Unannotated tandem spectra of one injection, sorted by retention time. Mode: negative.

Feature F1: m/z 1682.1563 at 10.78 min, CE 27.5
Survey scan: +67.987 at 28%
intense (over 30%): m/z 133.1288 154.0645 188.7070 303.2338 389.9875 442.0724 467.0498 611.7835 1068.5156

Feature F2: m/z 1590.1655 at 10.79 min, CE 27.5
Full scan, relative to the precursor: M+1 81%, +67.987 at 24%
moderate (5 to 30%): m/z 122.1061 141.9413 145.6685 156.9291 162.3820 170.5382 188.6450 208.6793 258.4781 285.9208 366.8136 718.5366 744.5662 770.5696
intense (over 30%): m/z 255.2340 281.2484

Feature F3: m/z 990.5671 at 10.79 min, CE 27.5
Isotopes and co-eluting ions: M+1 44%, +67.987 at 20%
moderate (5 to 30%): m/z 91.9707 226.8398 508.8382 508.9590 565.6326
intense (over 30%): m/z 91.9769 112.9871

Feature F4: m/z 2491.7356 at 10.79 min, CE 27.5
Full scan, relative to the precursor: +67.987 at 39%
intense (over 30%): m/z 263.1503 303.2324 318.7282 414.0812 550.9569 719.8106 961.4516

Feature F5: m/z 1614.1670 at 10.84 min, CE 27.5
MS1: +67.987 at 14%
faint (up to 5%): m/z 224.0699 259.2432
moderate (5 to 30%): m/z 281.2780 480.3119 508.3422 1309.5566
intense (over 30%): m/z 255.2330 281.2487 283.2639 303.2329 744.5534 794.5759

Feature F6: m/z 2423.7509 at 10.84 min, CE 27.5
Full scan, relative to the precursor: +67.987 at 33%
moderate (5 to 30%): m/z 242.1435 242.8823 255.2345 266.2912 325.1199 554.8900 744.5556 795.5716 973.8546
intense (over 30%): m/z 281.2472 283.2641 303.2334 794.5714

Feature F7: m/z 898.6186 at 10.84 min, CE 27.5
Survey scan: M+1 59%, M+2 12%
faint (up to 5%): m/z 91.9805 227.9680 385.4749 590.3121
moderate (5 to 30%): m/z 91.9752 112.9872 303.2325
intense (over 30%): m/z 89.0251

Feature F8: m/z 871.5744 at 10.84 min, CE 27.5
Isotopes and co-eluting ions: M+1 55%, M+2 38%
moderate (5 to 30%): m/z 64.9156 69.9158 72.1044 132.8775 182.9921 304.2368 405.2799 449.4771 707.9454 871.5753
intense (over 30%): m/z 61.9883 91.9762 303.2324

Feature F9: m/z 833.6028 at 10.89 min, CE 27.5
moderate (5 to 30%): m/z 156.9784 255.2311 281.2467 307.2645 337.7278 523.3224 589.7277
intense (over 30%): m/z 91.9732 91.9796 282.2532 283.2416 284.2459 309.2721 327.2322 328.2355

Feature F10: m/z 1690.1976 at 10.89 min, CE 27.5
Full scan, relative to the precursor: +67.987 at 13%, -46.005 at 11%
moderate (5 to 30%): m/z 138.6879 148.1914 171.8347 177.0022 182.4591 287.0190 300.9673 308.3348 309.2802 794.5764 1136.5861 1174.9365 1441.6133
intense (over 30%): m/z 283.2639 303.2336 329.2487

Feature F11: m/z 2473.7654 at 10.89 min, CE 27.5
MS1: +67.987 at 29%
moderate (5 to 30%): m/z 259.2415 304.2355 508.3403 795.5782
intense (over 30%): m/z 283.2647 303.2331 794.5714

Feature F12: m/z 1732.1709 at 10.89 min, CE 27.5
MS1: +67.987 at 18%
moderate (5 to 30%): m/z 119.5078 119.8708 124.1190 130.0684 134.5865 137.8146 198.8850 245.0586 278.9405 423.6732 589.3848 875.5466
intense (over 30%): m/z 283.2643 303.2327 794.5688

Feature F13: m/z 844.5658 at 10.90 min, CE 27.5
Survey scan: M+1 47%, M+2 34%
faint (up to 5%): m/z 200.1001 505.3068 526.5320
moderate (5 to 30%): m/z 91.9716 259.2429 307.2656 508.3428
intense (over 30%): m/z 91.9782 283.2646 303.2334

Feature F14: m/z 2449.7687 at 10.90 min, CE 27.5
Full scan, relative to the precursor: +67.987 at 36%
moderate (5 to 30%): m/z 168.5426 258.7266 270.8407 315.9655 481.0669 689.0685 770.5810 818.2648 1570.3700
intense (over 30%): m/z 281.2494 283.2636 303.2347 307.2651 794.5737

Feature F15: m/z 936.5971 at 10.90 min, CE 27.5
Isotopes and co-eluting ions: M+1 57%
moderate (5 to 30%): m/z 157.1201 269.7119 283.2582 296.0122
intense (over 30%): m/z 91.9734 127.0026

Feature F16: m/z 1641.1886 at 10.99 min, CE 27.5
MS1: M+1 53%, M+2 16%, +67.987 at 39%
moderate (5 to 30%): m/z 117.6995 144.9440 151.1137 161.4518 169.5623 191.6617 259.1471 270.7727 318.1506 770.5767 771.5740 931.0491 1276.4208 1437.9319 1564.7526
intense (over 30%): m/z 279.2337 281.2504 283.2653 303.2330 304.2370 307.2665 794.5795

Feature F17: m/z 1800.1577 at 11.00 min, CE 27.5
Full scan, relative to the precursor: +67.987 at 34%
intense (over 30%): m/z 128.5370 228.5854 239.6933 268.3756 303.2351 328.6282 330.6398 400.1993 957.6076 1115.0231 1146.4082 1480.9316 1707.7925

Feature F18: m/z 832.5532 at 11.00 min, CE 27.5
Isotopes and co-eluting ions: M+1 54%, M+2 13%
moderate (5 to 30%): m/z 91.9799 198.0182 229.1971 255.2339 256.2370 282.2522 283.2715 284.2677 285.2695 307.2650 308.2683 309.2698 403.2604 504.3083 522.3162 772.5781
intense (over 30%): m/z 91.9738 279.2330 280.2371 281.2443 283.2413 327.2337

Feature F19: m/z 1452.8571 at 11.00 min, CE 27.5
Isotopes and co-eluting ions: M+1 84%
moderate (5 to 30%): m/z 111.3574 126.4548 154.3134 158.0470
intense (over 30%): m/z 306.0834 1452.8514

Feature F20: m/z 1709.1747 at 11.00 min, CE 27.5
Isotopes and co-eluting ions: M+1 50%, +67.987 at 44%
intense (over 30%): m/z 163.3692 179.1638 224.0791 258.2863 282.7427 292.0623 425.9149 455.8898 557.6761 838.6912 973.8619 1446.3647 1608.9993

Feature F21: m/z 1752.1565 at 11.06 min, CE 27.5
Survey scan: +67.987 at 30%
intense (over 30%): m/z 133.6245 168.7329 446.0587 459.4249 609.2529 793.9828

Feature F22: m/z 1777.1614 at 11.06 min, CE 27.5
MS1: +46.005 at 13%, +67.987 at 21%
intense (over 30%): m/z 161.3928 196.1827 201.2502 205.4468 296.8012 355.2929 462.6633 468.8773 1386.4567

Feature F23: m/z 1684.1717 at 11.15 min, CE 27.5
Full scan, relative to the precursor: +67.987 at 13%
moderate (5 to 30%): m/z 198.6496 207.3512 283.2653 301.7198 309.9394 380.8135 464.2425 642.7416
intense (over 30%): m/z 279.2325 770.5735

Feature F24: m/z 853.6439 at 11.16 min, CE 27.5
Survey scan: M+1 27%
faint (up to 5%): m/z 305.0492
moderate (5 to 30%): m/z 78.9593 91.9707 94.1300 285.9564 508.8514 637.3922 654.2792 662.4374
intense (over 30%): m/z 91.9768 168.0443 793.6239

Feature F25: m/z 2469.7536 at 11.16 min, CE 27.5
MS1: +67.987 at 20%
moderate (5 to 30%): m/z 189.1124 250.7423 297.3324 455.4333 619.6144 1594.6702 2444.1746 2447.9817
intense (over 30%): m/z 279.2332 283.2639 770.5732

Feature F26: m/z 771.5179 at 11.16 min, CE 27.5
moderate (5 to 30%): m/z 168.0443 284.2678
intense (over 30%): m/z 279.2332 280.2365 283.2643

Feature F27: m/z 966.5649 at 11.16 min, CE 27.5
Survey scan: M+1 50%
moderate (5 to 30%): m/z 91.9718 113.1283 222.2004 236.1435 277.0137 441.2149 513.3222 634.5472 638.7814 752.5943 903.1020
intense (over 30%): m/z 91.9783 112.9872

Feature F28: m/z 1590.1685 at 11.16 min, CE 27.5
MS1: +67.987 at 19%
moderate (5 to 30%): m/z 112.4074 119.9842 120.7965 128.9113 170.0764 182.2450 183.1605 201.0856 203.1030 209.3296 255.2343
intense (over 30%): m/z 279.2330 281.2491

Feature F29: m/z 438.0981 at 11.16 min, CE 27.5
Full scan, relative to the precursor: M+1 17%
moderate (5 to 30%): m/z 142.1564
intense (over 30%): m/z 91.9714 91.9777 103.9213

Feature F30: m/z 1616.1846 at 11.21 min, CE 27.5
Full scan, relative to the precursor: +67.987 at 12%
moderate (5 to 30%): m/z 280.2365 284.2676 508.3416 770.5721 771.5746
intense (over 30%): m/z 279.2332 283.2643

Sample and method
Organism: Mus musculus
Instrument: Thermo Q Exactive Orbitrap
Treatment: dimethyl fumarate
Material: blood plasma
Medium: control diet
Run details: chromatography: Reversed phase; Thermo Acclaim C30 (150 x 2.1mm,3um); sample source: Plasma; diet: ctrl
Study: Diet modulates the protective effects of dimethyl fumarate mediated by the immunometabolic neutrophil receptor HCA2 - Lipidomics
